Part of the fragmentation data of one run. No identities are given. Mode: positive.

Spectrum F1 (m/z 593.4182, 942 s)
m/z	abundance
564.232	236
551.252	173
533.252	999
505.217	269
492.296	184
488.255	203
461.227	192
445.204	354
390.194	252
317.212	656
313.274	289
286.171	276
279.057	278
266.181	146
257.249	210
227.103	150
217.159	186
201.165	305
201.094	275
184.072	84
179.102	181
175.074	327
172.119	150
163.110	216
159.113	196
157.096	222
151.109	275
149.131	179
149.097	168
147.078	181
140.042	288
131.087	342
123.116	132
121.063	416
119.084	151
107.085	221

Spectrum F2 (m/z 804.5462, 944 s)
m/z	abundance
786.519	41
747.373	35
440.281	51
422.318	50
415.166	76
391.062	111
360.180	40
308.182	47
303.195	33
261.184	117
254.164	65
189.165	53
184.072	149
161.131	32
139.114	45
133.100	116
129.091	999
123.116	38
111.081	559
110.104	86

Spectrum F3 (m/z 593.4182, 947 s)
m/z	abundance
565.284	183
533.250	999
517.223	241
488.251	123
461.236	454
460.225	241
459.210	96
447.214	246
438.165	105
432.193	236
403.242	134
317.207	263
299.199	98
284.090	360
273.182	245
267.123	133
239.127	149
233.113	242
209.082	164
207.170	238
187.143	151
187.095	94
181.124	162
177.081	112
175.144	168
167.085	250
161.133	69
151.072	214
137.131	79
135.115	784
133.098	349
125.058	239
123.040	98
121.099	201
109.098	90
107.085	417

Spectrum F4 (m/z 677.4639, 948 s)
m/z	abundance
677.455	999
659.547	202
659.431	102
649.374	129
633.493	146
617.307	79
535.401	85
490.301	90
383.217	257
375.268	98
373.342	200
365.191	129
347.184	191
331.179	118
319.185	108
318.210	124
313.271	113
292.191	106
289.155	209
283.167	195
283.092	83
274.181	125
269.144	174
265.183	329
251.126	79
225.050	265
224.092	203
209.080	268
205.050	175
193.120	210
167.105	96
155.109	96
147.080	123
140.070	295
127.073	546
106.064	220

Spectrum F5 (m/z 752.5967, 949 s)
m/z	abundance
752.599	794
498.386	93
480.272	40
471.237	74
454.355	42
426.220	58
381.320	90
369.238	31
330.280	72
322.119	31
313.214	101
265.197	47
253.157	71
250.151	116
249.217	35
236.147	56
209.133	37
201.169	68
189.112	75
187.143	39
187.114	39
178.108	42
177.129	50
173.091	85
169.122	69
149.131	172
147.086	41
137.135	47
132.100	253
119.084	62
116.082	88
107.085	83
104.106	999

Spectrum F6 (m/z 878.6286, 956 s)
m/z	abundance
842.533	121
596.292	120
591.447	109
583.376	431
538.309	111
533.251	146
509.360	94
457.286	150
456.347	101
443.245	97
424.254	184
396.254	106
393.309	490
379.229	166
311.224	118
305.977	151
296.197	967
285.148	94
277.212	98
277.143	166
271.161	155
270.178	172
264.165	90
256.175	130
231.169	93
229.155	202
214.119	111
211.143	999
202.120	90
193.120	103
188.151	94
187.148	261
153.088	94
149.131	103
121.065	146
108.079	173

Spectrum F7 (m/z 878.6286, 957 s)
m/z	abundance
842.583	178
621.292	174
591.442	270
583.383	282
566.350	436
553.144	252
506.391	700
431.331	156
426.199	157
424.253	590
411.364	265
407.203	157
393.314	428
384.330	190
364.233	170
333.258	150
296.198	985
294.162	136
288.192	176
275.195	204
271.167	142
268.198	286
214.120	365
211.143	999
207.135	226
189.163	300
189.129	139
185.138	149
181.157	282
175.111	381
156.102	235
149.132	286
148.120	143
121.099	230
109.065	259
102.093	213

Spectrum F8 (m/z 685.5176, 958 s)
m/z	abundance
685.516	146
536.261	197
459.402	212
457.256	221
429.252	184
381.212	159
361.218	315
351.209	164
349.215	148
342.027	205
339.290	280
301.176	250
295.204	189
282.074	172
264.238	270
258.193	173
240.181	473
232.143	232
229.188	157
222.221	214
217.159	146
213.164	199
210.191	167
205.159	149
179.142	370
170.049	176
165.050	179
160.122	167
159.115	291
151.101	210
131.082	200
121.061	227
119.084	304
116.077	181
109.100	999
105.069	151

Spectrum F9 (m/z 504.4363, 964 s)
m/z	abundance
281.134	538
273.255	312
265.015	567
255.207	439
253.142	724
187.147	968
173.132	451
165.090	999
158.103	815
153.092	355
153.055	321
149.131	609
145.101	867
143.088	320
123.116	833
123.044	435

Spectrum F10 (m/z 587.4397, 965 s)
m/z	abundance
470.367	178
345.158	178
333.201	300
331.115	320
321.067	257
313.093	147
309.109	156
275.207	141
275.163	148
271.167	178
257.244	133
251.252	233
249.108	157
217.199	140
217.156	219
213.164	134
201.163	157
197.133	156
183.115	246
181.101	183
179.147	248
173.095	305
169.099	141
161.134	190
161.094	210
155.069	282
149.131	247
145.027	226
141.066	256
139.110	209
139.073	240
135.115	344
133.100	381
121.100	633
107.084	999
105.069	268

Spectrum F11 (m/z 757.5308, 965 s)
m/z	abundance
757.523	999
739.474	256
559.398	270
443.271	221
425.333	254
409.216	199
407.258	249
385.347	192
355.227	188
335.255	313
313.215	260
289.214	256
285.212	527
279.155	337
277.190	260
273.260	292
257.195	253
229.083	243
225.161	467
220.201	284
213.164	392
199.144	547
191.103	386
165.090	227
161.133	275
159.117	300
155.083	198
147.080	480
121.101	501
121.065	216
119.086	221
109.065	246
107.085	262
105.066	235
104.105	499
103.036	205

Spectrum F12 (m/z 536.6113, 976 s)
m/z	abundance
536.611	999
508.276	80
480.240	61
466.408	116
342.199	48
321.064	43
303.159	46
298.345	82
284.331	139
264.187	56
211.144	76
182.107	155
177.090	176
161.134	58
147.116	40
138.136	112
131.086	118
119.081	97
110.104	117
107.085	46

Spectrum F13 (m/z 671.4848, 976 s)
m/z	abundance
627.478	182
575.373	421
531.353	285
436.379	64
431.310	178
427.227	114
393.258	498
391.208	323
377.253	249
346.173	463
343.131	497
336.218	446
319.148	478
227.184	287
224.118	223
217.195	362
203.145	528
201.168	112
197.133	323
193.121	578
181.120	160
179.069	472
168.111	285
161.130	422
159.122	125
155.105	471
151.109	651
151.073	451
145.060	187
135.078	999
123.116	559
120.966	236
107.084	673

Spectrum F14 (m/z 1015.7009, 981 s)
m/z	abundance
1015.703	999
979.661	53
901.522	218
843.526	69
759.395	107
555.399	142
547.474	61
529.307	219
365.191	166
355.276	311
340.287	103
313.270	89
277.224	172
255.157	224
241.141	274
233.157	327
189.051	29
179.143	105
165.130	136
148.120	196
121.099	89

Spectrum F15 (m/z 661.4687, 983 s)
m/z	abundance
661.465	258
643.417	48
625.470	43
601.317	367
592.263	188
547.411	44
501.262	89
471.420	43
349.194	235
322.231	56
322.088	103
287.129	148
283.157	79
280.262	92
239.178	125
230.151	67
221.110	105
211.149	96
211.130	178
207.101	742
198.085	46
193.120	155
185.119	130
185.096	115
177.164	276
177.088	999
173.128	97
149.131	99
147.083	176
145.060	143
123.116	117
122.106	91
109.061	213

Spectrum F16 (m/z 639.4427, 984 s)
m/z	abundance
593.256	52
437.298	57
425.293	100
333.206	133
312.188	61
302.113	46
260.174	72
253.140	74
235.149	44
220.217	61
207.135	60
207.097	641
203.104	32
191.175	56
185.130	137
179.106	164
178.052	47
177.087	999
175.077	34
149.135	57
147.116	101
121.099	82
109.098	87
107.085	74

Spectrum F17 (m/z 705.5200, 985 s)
m/z	abundance
705.527	999
687.484	230
613.460	200
489.283	231
451.210	175
447.391	165
435.282	76
427.107	912
409.229	76
385.096	121
381.190	179
379.263	188
377.234	124
377.078	162
337.271	54
323.181	126
277.264	122
251.109	119
237.110	247
231.171	500
195.177	55
184.072	204
181.101	237
178.050	144
159.113	250
151.075	215
147.120	234
137.058	582
135.082	137
133.100	99

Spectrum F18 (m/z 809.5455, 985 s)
m/z	abundance
809.535	999
777.508	133
683.429	180
629.479	52
563.256	195
553.299	190
525.406	85
497.309	311
482.382	143
470.352	56
467.355	46
447.251	125
443.311	225
407.293	113
393.225	350
365.138	154
355.087	97
337.081	143
323.094	283
289.185	61
285.177	77
270.126	48
223.094	97
213.159	54
212.155	391
201.163	220
190.129	87
179.143	220
163.146	70
161.130	155
161.097	288
157.100	225
151.075	185
149.093	152
126.099	108
121.099	164

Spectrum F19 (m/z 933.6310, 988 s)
m/z	abundance
915.587	87
621.344	104
591.260	56
576.344	105
487.355	71
295.188	106
291.156	57
285.189	62
263.127	58
223.148	119
184.081	36
153.126	80
147.116	235
139.085	36
139.073	142
133.097	43
129.091	999
121.099	102
119.050	64
111.079	111

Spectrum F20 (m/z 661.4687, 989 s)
m/z	abundance
661.464	999
643.451	31
577.410	397
547.359	54
529.418	244
477.338	164
447.294	106
410.397	94
405.258	112
395.147	208
389.150	119
366.109	237
365.098	293
349.203	75
324.213	70
319.300	193
316.224	245
315.066	220
313.270	56
263.090	149
255.174	138
245.130	163
238.151	133
225.123	370
221.182	184
211.074	160
189.158	77
171.114	157
151.077	31
147.116	271
133.101	438
129.067	188
125.100	253
111.078	246
107.085	487

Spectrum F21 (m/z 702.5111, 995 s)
m/z	abundance
666.525	51
666.472	164
664.474	112
644.451	174
586.372	434
517.263	312
447.330	133
421.175	266
418.123	291
408.302	164
339.284	613
328.072	328
327.158	154
319.191	280
309.245	225
295.177	184
259.171	210
239.127	237
235.113	205
230.119	237
195.106	77
187.148	999
177.126	614
174.112	298
166.060	318
163.075	603
147.065	280
137.095	199
131.084	243
129.071	461
121.099	939
121.061	256
116.081	155
108.078	237
107.085	353
106.078	123

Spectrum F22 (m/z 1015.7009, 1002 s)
m/z	abundance
1015.700	999
956.639	104
833.525	125
785.568	111
703.466	134
601.432	128
595.254	202
487.281	144
459.195	77
407.328	89
391.178	39
359.220	77
310.231	172
277.206	162
259.200	335
209.150	83
209.110	95
189.125	170
169.071	86
150.062	187
119.083	165
109.103	110

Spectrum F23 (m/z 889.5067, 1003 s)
m/z	abundance
889.510	999
845.673	63
625.193	53
561.435	135
465.288	63
458.216	91
419.353	53
314.275	35
313.270	310
300.289	58
291.116	122
279.213	61
243.207	189
233.151	129
207.100	38
199.147	133
173.132	104
119.050	126
107.084	46

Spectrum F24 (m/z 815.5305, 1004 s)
m/z	abundance
815.523	999
683.483	56
559.316	89
558.360	82
535.289	218
506.368	32
501.276	102
467.308	60
353.203	146
338.275	95
337.271	59
303.211	59
289.214	117
252.140	161
249.217	120
207.135	128
175.077	63
171.098	135
111.078	58
102.093	92

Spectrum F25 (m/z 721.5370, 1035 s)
m/z	abundance
425.343	339
405.237	244
288.194	48
265.273	326
242.130	186
231.138	148
229.121	999
195.061	318
188.080	91
179.147	130
137.099	236
121.061	336

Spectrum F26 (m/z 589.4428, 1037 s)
m/z	abundance
401.344	107
277.178	40
244.038	35
231.172	90
213.164	203
208.206	168
185.129	125
183.079	224
161.092	204
157.100	326
155.100	108
147.116	105
137.127	214
137.059	999
123.078	41
121.101	406
119.083	128

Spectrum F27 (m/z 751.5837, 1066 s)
m/z	abundance
497.322	256
496.316	290
464.305	252
419.340	648
393.225	337
347.236	422
336.142	592
321.114	251
271.168	503
260.241	433
231.212	617
227.109	999
217.195	355
175.112	203
162.136	518
131.082	980
105.068	300

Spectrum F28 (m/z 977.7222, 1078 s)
m/z	abundance
977.720	999
941.631	27
933.628	100
834.594	104
721.487	166
699.254	142
529.342	91
448.303	196
351.248	129
220.068	130
148.116	97
106.074	159

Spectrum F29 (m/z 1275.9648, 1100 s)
m/z	abundance
649.481	999
543.440	140
217.083	165

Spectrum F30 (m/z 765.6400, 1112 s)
m/z	abundance
765.642	999
608.399	131
501.399	231
500.389	216
482.387	258
438.346	142
407.282	36
400.167	209
395.305	104
353.232	66
309.134	154
277.099	133
236.148	657
215.106	119
171.118	102
163.079	222
145.102	273
135.115	107
122.102	129
121.099	154
102.089	193

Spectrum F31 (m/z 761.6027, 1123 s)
m/z	abundance
761.598	270
687.574	433
674.536	999
673.541	142
333.166	212
283.056	163
281.048	356
277.177	205
259.170	201
221.074	278
184.072	309
176.093	114
176.079	291
141.090	136
121.061	108

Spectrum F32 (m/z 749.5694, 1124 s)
m/z	abundance
749.571	999
621.447	74
610.226	40
346.218	108
333.170	111
223.176	340
171.078	58
154.120	119
113.058	152

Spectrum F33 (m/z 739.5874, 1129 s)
m/z	abundance
559.529	217
552.348	175
543.534	140
501.394	650
500.402	371
482.379	179
475.376	295
474.373	298
456.370	92
409.258	206
339.312	227
300.299	155
281.262	116
280.270	121
279.248	174
277.270	553
276.267	947
263.256	439
262.252	999
259.240	257
250.261	278
248.236	157
236.234	213
236.148	80
196.207	101
173.056	198
169.175	179
163.115	331
162.136	156
150.137	229
144.100	87
123.113	93
123.041	120
121.099	191
111.115	143
107.085	156

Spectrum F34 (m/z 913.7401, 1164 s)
m/z	abundance
913.743	999
877.623	131
867.571	79
621.490	85
615.497	334
614.494	48
601.520	59
601.447	140
513.347	197
271.113	169
263.238	125
243.212	146
109.101	79

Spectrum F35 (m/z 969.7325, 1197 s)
m/z	abundance
969.736	999
879.704	89
685.474	46
571.292	108
556.964	113
387.175	123
217.190	74
137.095	108

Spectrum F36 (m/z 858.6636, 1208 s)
m/z	abundance
858.672	264
679.832	51
678.603	999
526.439	125
384.378	143
378.301	263
330.261	173
283.021	100
175.148	104
159.119	96
155.141	361
147.116	236
107.049	155

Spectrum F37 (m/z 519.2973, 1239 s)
m/z	abundance
519.293	160
446.402	35
404.215	270
363.289	103
246.037	503
210.150	234
207.115	183
205.068	105
185.133	67
177.974	999
161.099	130
128.106	213
123.117	541
123.044	137
114.064	68

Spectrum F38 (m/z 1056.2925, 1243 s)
m/z	abundance
543.317	186
463.332	55
429.087	468
417.027	93
356.070	844
355.070	807
343.010	400
341.021	229
283.056	331
221.085	576
208.032	215
205.081	811
148.066	478
147.066	999

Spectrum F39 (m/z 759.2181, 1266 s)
m/z	abundance
349.177	102
330.198	44
321.238	97
282.045	84
281.049	355
245.195	150
207.030	272
203.144	58
186.080	59
184.072	999
147.066	179
137.058	253
119.086	340

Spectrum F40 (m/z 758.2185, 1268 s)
m/z	abundance
618.392	169
429.087	163
415.032	187
401.093	51
341.019	116
326.965	663
281.049	518
266.994	160
221.085	645
202.214	138
184.074	999
147.062	340
117.089	250
111.118	80

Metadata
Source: Oldenlandia diffusa
Mass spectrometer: 6545 Q-TOF LC/MS
Preparation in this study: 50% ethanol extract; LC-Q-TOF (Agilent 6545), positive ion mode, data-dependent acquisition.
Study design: Herbal medicine extract of Oldenlandia diffusa (BHSSC) was prepared with 50% ethanol and profiled by LC-Q-TOF in positive ion mode. Five replicate data-dependent acquisition runs are provided with no comparison groups.
Run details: material: herbal medicine (traditional Chinese medicine) extract; extract: 50% ethanol
Project: TCM BHSSC 50% EtOH extract Positive ion data
